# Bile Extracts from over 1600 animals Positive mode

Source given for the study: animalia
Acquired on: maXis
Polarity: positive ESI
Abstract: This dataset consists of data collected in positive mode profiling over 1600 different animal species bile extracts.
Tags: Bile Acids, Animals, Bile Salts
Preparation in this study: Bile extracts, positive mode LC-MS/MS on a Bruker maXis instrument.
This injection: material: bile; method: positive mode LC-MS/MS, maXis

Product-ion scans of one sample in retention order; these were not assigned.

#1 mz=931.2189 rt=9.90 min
MZ|int
146.983|0.75
226.946|0.28
625.511|0.31
749.511|0.42
782.570|0.31
783.571|0.22
808.573|0.89
809.587|0.38
929.223|1.00
931.226|0.65

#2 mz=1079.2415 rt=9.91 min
MZ|int
146.981|0.12
421.230|0.69
625.485|0.10
749.508|0.21
750.501|0.15
782.560|0.11
808.582|1.00
809.581|0.47
810.588|0.12
1079.241|0.35

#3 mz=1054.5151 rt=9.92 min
MZ|int
146.983|0.28
600.521|0.10
625.535|0.14
723.470|0.18
723.498|0.17
782.568|1.00
783.567|0.42
784.574|0.18
808.589|0.30
809.593|0.10

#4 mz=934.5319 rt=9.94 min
MZ|int
146.982|0.40
625.514|0.27
626.522|0.21
749.518|0.46
750.508|0.32
782.565|0.25
808.585|1.00
809.582|0.39
931.223|0.28
932.216|0.27

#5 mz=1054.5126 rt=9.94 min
MZ|int
146.975|0.14
226.952|0.17
599.505|0.15
723.496|0.24
724.499|0.14
780.541|0.16
782.567|1.00
783.566|0.44
784.578|0.22
808.594|0.34

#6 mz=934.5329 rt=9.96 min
MZ|int
146.982|0.47
625.515|0.21
749.511|0.28
750.508|0.16
782.570|0.24
808.592|1.00
809.604|0.34
810.575|0.16
931.232|0.19
932.202|0.15

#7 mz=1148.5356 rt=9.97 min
MZ|int
184.075|0.15
749.420|0.07
749.521|0.10
750.515|0.07
782.564|0.24
783.589|0.11
808.583|1.00
809.592|0.41
810.580|0.12
876.571|0.13

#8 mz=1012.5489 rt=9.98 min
MZ|int
146.983|0.28
226.953|0.07
625.521|0.19
626.507|0.09
749.510|0.26
750.521|0.16
751.512|0.06
808.583|1.00
809.585|0.48
810.590|0.14

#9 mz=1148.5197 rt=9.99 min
MZ|int
625.503|0.09
749.517|0.16
750.495|0.08
782.561|0.20
783.565|0.08
808.584|1.00
809.577|0.42
810.585|0.16
876.555|0.09
877.586|0.08

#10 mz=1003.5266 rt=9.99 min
MZ|int
146.983|0.31
625.514|0.22
749.517|0.30
750.519|0.19
782.562|0.22
783.561|0.14
808.581|1.00
809.503|0.14
809.588|0.41
810.591|0.17

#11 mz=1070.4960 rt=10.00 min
MZ|int
146.979|0.28
421.237|0.16
625.503|0.21
749.507|0.37
750.525|0.16
782.565|0.50
783.577|0.15
808.583|1.00
809.578|0.41
810.585|0.22

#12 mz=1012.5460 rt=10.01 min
MZ|int
146.981|0.30
625.511|0.18
626.518|0.11
749.512|0.30
750.507|0.18
782.573|0.10
808.580|1.00
809.583|0.56
810.591|0.16
876.547|0.08

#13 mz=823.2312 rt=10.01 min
MZ|int
146.982|0.09
184.076|0.12
226.953|0.05
299.061|0.04
301.057|0.04
355.076|0.07
357.058|0.04
359.024|0.05
421.229|0.16
823.234|1.00

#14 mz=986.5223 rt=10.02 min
MZ|int
146.982|0.24
421.233|0.17
422.240|0.09
599.496|0.18
723.482|0.26
724.491|0.14
782.446|0.10
782.567|1.00
783.574|0.37
784.573|0.12

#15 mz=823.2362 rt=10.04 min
MZ|int
146.980|0.14
184.076|0.12
299.055|0.04
300.061|0.04
301.057|0.05
321.144|0.04
356.077|0.04
421.231|0.11
641.510|0.05
823.235|1.00

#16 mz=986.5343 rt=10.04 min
MZ|int
146.983|0.28
421.230|0.25
599.496|0.20
600.486|0.11
723.497|0.30
724.502|0.18
782.568|1.00
783.575|0.61
784.567|0.22
808.592|0.17

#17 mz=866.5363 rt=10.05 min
MZ|int
146.983|0.71
226.953|0.15
625.460|0.16
625.523|0.30
626.530|0.20
749.447|0.12
749.500|0.42
750.498|0.16
808.582|1.00
809.592|0.34

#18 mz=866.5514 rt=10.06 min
MZ|int
146.983|1.00
603.532|0.25
625.534|0.44
626.524|0.29
749.518|0.54
750.499|0.18
750.527|0.24
808.586|0.53
809.484|0.12
809.604|0.36

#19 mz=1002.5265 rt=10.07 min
MZ|int
146.984|0.47
625.519|0.19
626.513|0.14
749.500|0.36
750.498|0.18
782.569|0.55
783.582|0.14
808.593|1.00
809.593|0.64
810.595|0.19

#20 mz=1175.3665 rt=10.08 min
MZ|int
184.075|0.59
778.536|0.13
782.574|0.97
783.576|0.47
784.546|0.17
784.589|0.16
786.597|0.36
808.584|1.00
809.586|0.42
810.606|0.18

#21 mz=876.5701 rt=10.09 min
MZ|int
146.982|0.86
603.533|0.23
604.535|0.12
625.519|0.56
626.523|0.24
749.509|0.59
750.501|0.20
808.583|1.00
809.586|0.43
810.587|0.13

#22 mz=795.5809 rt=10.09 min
MZ|int
146.982|0.40
184.073|1.00
599.493|0.15
625.516|0.20
626.519|0.14
723.498|0.17
749.510|0.17
750.522|0.15
782.568|0.44
783.563|0.21

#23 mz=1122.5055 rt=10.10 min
MZ|int
146.970|0.11
723.508|0.12
749.510|0.14
782.562|1.00
783.564|0.36
784.554|0.12
808.585|0.42
809.589|0.18
850.542|0.21
851.556|0.13

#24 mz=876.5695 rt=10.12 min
MZ|int
146.982|0.76
603.536|0.26
604.530|0.09
625.514|0.55
626.518|0.23
749.510|0.51
750.514|0.23
808.581|1.00
809.587|0.50
810.589|0.17

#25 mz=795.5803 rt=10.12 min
MZ|int
146.980|0.37
184.074|1.00
599.482|0.15
625.520|0.14
626.509|0.11
723.501|0.20
749.518|0.25
750.510|0.11
782.566|0.50
783.569|0.24

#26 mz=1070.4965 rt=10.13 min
MZ|int
146.983|0.27
599.515|0.09
625.510|0.20
723.487|0.20
749.518|0.22
750.516|0.14
782.560|0.36
783.571|0.14
808.584|1.00
809.583|0.41

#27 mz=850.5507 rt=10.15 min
MZ|int
146.982|0.95
164.992|0.11
577.521|0.23
599.497|0.61
600.508|0.20
723.494|0.60
724.499|0.27
782.564|1.00
783.573|0.42
784.581|0.11

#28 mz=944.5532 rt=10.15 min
MZ|int
146.982|0.60
603.535|0.12
625.517|0.39
626.511|0.14
749.506|0.42
750.506|0.22
808.475|0.13
808.583|1.00
809.585|0.43
810.581|0.17

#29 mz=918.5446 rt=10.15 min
MZ|int
146.981|0.67
577.512|0.10
578.508|0.17
599.499|0.33
600.499|0.24
723.497|0.56
724.499|0.26
782.567|1.00
783.488|0.16
783.574|0.56

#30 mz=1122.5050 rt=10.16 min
MZ|int
146.973|0.15
723.500|0.20
782.568|1.00
783.558|0.31
784.568|0.14
808.495|0.16
808.583|0.41
809.597|0.23
850.546|0.17
851.531|0.14

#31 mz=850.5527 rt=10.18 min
MZ|int
146.982|0.95
577.516|0.26
578.513|0.07
599.497|0.57
600.498|0.21
723.491|0.72
724.483|0.18
782.567|1.00
783.568|0.48
784.568|0.14

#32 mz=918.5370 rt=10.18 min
MZ|int
146.980|0.57
164.989|0.13
577.513|0.15
599.500|0.35
600.502|0.13
723.485|0.37
724.498|0.14
782.567|1.00
783.580|0.37
784.571|0.13

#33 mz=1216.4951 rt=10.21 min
MZ|int
146.983|0.16
625.523|0.09
723.494|0.16
749.510|0.16
782.567|0.27
783.584|0.16
808.584|1.00
809.582|0.47
810.580|0.20
876.574|0.11

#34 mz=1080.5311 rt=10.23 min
MZ|int
146.982|0.17
226.955|0.07
625.521|0.14
749.512|0.35
750.504|0.11
782.576|0.10
808.581|1.00
809.585|0.55
810.573|0.17
876.567|0.08

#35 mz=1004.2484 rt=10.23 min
MZ|int
146.982|0.10
625.517|0.10
749.493|0.13
782.535|0.11
782.573|0.09
783.580|0.08
808.580|0.50
809.565|0.20
810.595|0.09
1004.244|1.00

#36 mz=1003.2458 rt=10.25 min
MZ|int
299.062|0.03
355.067|0.06
356.065|0.03
359.028|0.03
371.098|0.03
749.505|0.03
782.567|0.04
808.583|0.08
809.585|0.05
1003.245|1.00

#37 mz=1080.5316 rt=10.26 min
MZ|int
146.954|0.06
146.984|0.17
625.516|0.08
749.504|0.14
750.513|0.08
782.555|0.07
808.479|0.12
808.578|1.00
809.586|0.52
810.594|0.16

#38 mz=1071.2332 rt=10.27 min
MZ|int
507.089|0.36
541.118|1.00
542.118|0.45
543.120|0.40
615.140|0.32
808.581|0.48
1003.250|0.52
1004.238|0.38
1005.241|0.36
1006.249|0.27

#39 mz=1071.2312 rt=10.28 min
MZ|int
507.093|0.33
541.123|1.00
542.124|0.56
543.123|0.33
808.586|0.66
809.594|0.40
1003.250|0.58
1004.248|0.48
1005.245|0.36
1006.236|0.34

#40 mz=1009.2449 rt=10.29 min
MZ|int
146.981|0.06
625.501|0.08
749.510|0.12
808.584|0.48
809.579|0.19
1004.261|0.07
1005.247|1.00
1006.245|0.84
1007.243|0.66
1009.245|0.13

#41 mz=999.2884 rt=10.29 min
MZ|int
299.056|0.28
355.067|0.59
359.024|0.30
371.099|1.00
372.099|0.45
429.082|0.43
445.125|0.33
808.520|0.27
808.583|0.60
809.581|0.34

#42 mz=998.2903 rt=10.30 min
MZ|int
146.981|0.30
223.064|0.29
299.063|0.48
355.070|1.00
356.071|0.37
357.067|0.30
359.028|0.49
371.100|0.56
373.080|0.30
808.581|0.66

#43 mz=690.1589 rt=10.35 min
MZ|int
184.078|0.12
216.920|0.17
225.039|0.13
226.952|0.12
240.090|0.11
360.025|0.12
361.021|0.11
362.026|0.11
421.224|0.10
690.154|1.00

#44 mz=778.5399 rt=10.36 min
MZ|int
146.983|1.00
164.993|0.06
184.075|0.17
467.253|0.07
577.522|0.25
595.474|0.09
597.479|0.05
599.500|0.34
719.457|0.04
723.494|0.24

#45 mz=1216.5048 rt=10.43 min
MZ|int
749.488|0.11
750.495|0.07
782.559|0.24
783.561|0.12
808.459|0.08
808.575|1.00
809.561|0.35
810.550|0.16
876.562|0.16
877.534|0.09

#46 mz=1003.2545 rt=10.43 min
MZ|int
749.505|0.22
782.564|0.28
783.564|0.17
808.583|1.00
809.580|0.63
810.601|0.23
866.550|0.24
867.531|0.14
876.564|0.17
1003.244|0.41

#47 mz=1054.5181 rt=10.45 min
MZ|int
146.985|0.28
599.502|0.19
723.485|0.31
750.516|0.10
782.565|1.00
783.569|0.39
784.541|0.13
784.569|0.15
808.593|0.22
850.526|0.11

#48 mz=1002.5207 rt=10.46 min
MZ|int
146.982|0.27
599.509|0.11
625.528|0.16
723.490|0.16
724.492|0.14
749.509|0.36
782.577|0.33
783.571|0.18
808.581|1.00
809.565|0.31

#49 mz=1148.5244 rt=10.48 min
MZ|int
146.979|0.10
184.071|0.14
749.508|0.14
782.560|0.17
783.560|0.08
808.587|1.00
809.582|0.50
810.585|0.23
876.568|0.15
877.588|0.08

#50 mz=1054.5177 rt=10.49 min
MZ|int
146.979|0.16
723.494|0.20
749.510|0.09
782.467|0.16
782.563|1.00
783.577|0.63
784.571|0.15
808.553|0.19
809.576|0.10
850.551|0.10

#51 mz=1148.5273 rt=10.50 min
MZ|int
146.983|0.17
184.063|0.10
226.957|0.08
749.510|0.39
782.568|0.23
783.568|0.09
808.586|1.00
809.592|0.66
810.598|0.17
876.575|0.30

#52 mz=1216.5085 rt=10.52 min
MZ|int
146.985|0.12
226.946|0.12
625.529|0.10
749.518|0.16
782.561|0.27
783.538|0.09
808.575|1.00
809.589|0.58
810.586|0.15
877.585|0.13

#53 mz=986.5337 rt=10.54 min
MZ|int
146.982|0.39
421.231|0.14
599.500|0.13
600.508|0.13
723.495|0.31
724.495|0.14
782.465|0.13
782.561|1.00
783.569|0.44
784.579|0.14

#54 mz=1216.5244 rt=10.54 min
MZ|int
749.497|0.16
749.524|0.14
782.565|0.34
783.569|0.12
808.588|1.00
809.515|0.13
809.591|0.56
810.589|0.15
876.573|0.15
877.592|0.14

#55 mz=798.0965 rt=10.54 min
MZ|int
146.980|0.25
184.074|1.00
599.513|0.12
603.518|0.12
625.500|0.16
625.527|0.18
749.514|0.25
750.516|0.13
782.561|0.43
783.557|0.19

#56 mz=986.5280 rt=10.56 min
MZ|int
146.985|0.19
421.245|0.14
599.506|0.22
600.508|0.19
723.497|0.29
724.489|0.14
782.570|1.00
783.583|0.34
784.579|0.16
808.572|0.15

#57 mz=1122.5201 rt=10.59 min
MZ|int
723.486|0.24
749.512|0.13
779.533|0.13
782.573|1.00
783.581|0.45
784.576|0.13
808.596|0.40
809.609|0.25
850.559|0.15
851.558|0.14

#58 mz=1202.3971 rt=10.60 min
MZ|int
749.508|0.08
782.573|0.37
808.589|1.00
809.590|0.51
810.554|0.07
810.586|0.08
810.619|0.12
850.543|0.07
876.580|0.15
877.588|0.06

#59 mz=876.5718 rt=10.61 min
MZ|int
146.982|0.78
603.539|0.21
604.537|0.08
625.517|0.45
626.520|0.23
749.505|0.59
750.514|0.23
808.582|1.00
809.590|0.49
810.588|0.14

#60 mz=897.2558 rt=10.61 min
MZ|int
146.984|0.14
226.948|0.07
299.055|0.11
625.528|0.08
782.564|0.15
808.512|0.08
808.579|0.15
809.565|0.08
810.597|0.08
897.253|1.00
